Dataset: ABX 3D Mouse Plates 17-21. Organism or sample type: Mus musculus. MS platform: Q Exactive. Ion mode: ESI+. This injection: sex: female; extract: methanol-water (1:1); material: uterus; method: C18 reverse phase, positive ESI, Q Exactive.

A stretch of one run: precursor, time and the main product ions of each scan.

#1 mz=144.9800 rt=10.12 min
- 62.9295 = 214
- 103.9556 = 105
- 121.9662 = 1000

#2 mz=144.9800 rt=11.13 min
- 62.9295 = 208
- 103.9557 = 114
- 121.9662 = 1000
- 144.9822 = 26

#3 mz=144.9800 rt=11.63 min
- 62.9295 = 178
- 103.9557 = 106
- 121.9662 = 1000
- 144.9822 = 33

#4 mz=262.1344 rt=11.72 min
- 58.0655 = 154
- 65.9685 = 32
- 262.1348 = 1000

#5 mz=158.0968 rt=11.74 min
- 57.0704 = 16
- 76.9332 = 19
- 90.9768 = 430
- 102.0912 = 28
- 117.9596 = 101
- 121.9661 = 16
- 128.1082 = 14
- 135.9702 = 18
- 135.9817 = 28
- 139.0686 = 21
- 150.1607 = 16
- 158.0966 = 1000
